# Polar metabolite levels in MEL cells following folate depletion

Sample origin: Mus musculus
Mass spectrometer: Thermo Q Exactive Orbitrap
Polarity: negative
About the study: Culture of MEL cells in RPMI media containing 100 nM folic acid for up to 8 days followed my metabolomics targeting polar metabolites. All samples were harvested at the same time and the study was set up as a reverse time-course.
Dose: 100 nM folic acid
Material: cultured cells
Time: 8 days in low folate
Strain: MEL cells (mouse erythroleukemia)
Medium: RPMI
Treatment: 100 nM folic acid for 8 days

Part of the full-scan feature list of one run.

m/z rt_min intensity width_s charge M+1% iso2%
229.156 2.21 7.8e4 7 - - -
261.135 2.21 7.0e4 9 - - -
314.173 2.21 7.0e4 6 - - -
132.057 2.21 6.3e4 9 - - -
213.078 2.21 6.1e4 29 - - -
201.077 2.21 5.7e4 50 - - -
199.062 2.21 5.7e4 23 - - -
217.109 2.21 5.5e4 7 - - -
236.093 2.21 5.0e4 6 - - -
140.072 2.21 4.2e4 38 - - -
323.151 2.21 4.0e4 34 - - -
140.036 2.21 3.9e4 122 - - -
202.109 2.24 1.1e5 18 - - -
107.037 2.24 6.7e4 29 - - -
448.214 2.24 6.2e4 10 - - -
243.161 2.24 5.6e4 10 - - -
223.603 2.24 4.2e4 22 - - -
121.077 2.26 4.5e4 9 - - -
135.057 2.26 2.6e4 21 - - -
228.016 2.29 4.5e4 10 - - -
244.014 2.29 3.1e4 22 - - -
125.901 2.29 3.1e4 6 - - -
717.533 2.29 2.6e4 28 - - -
91.178 2.29 2.6e4 48 - - -
130.059 2.31 1.9e5 20 - - -
193.109 2.31 4.5e4 16 - - -
113.061 2.31 3.9e4 48 - - -
155.047 2.34 2.5e4 25 - - -
93.035 2.36 7.7e4 12 - - -
146.025 2.36 5.6e4 15 - - -
197.050 2.36 3.8e4 16 - - -
143.916 2.36 3.2e4 50 - - -
166.015 2.36 2.6e4 53 - - -
144.046 2.36 2.5e4 7 - - -
849.612 2.41 3.0e4 60 - - -
170.102 2.41 2.7e4 37 - - -
203.003 2.43 1.7e5 9 - - -
199.008 2.46 1.1e5 16 - - -
151.052 2.46 3.6e4 116 - - -
125.901 2.46 3.1e4 12 - - -
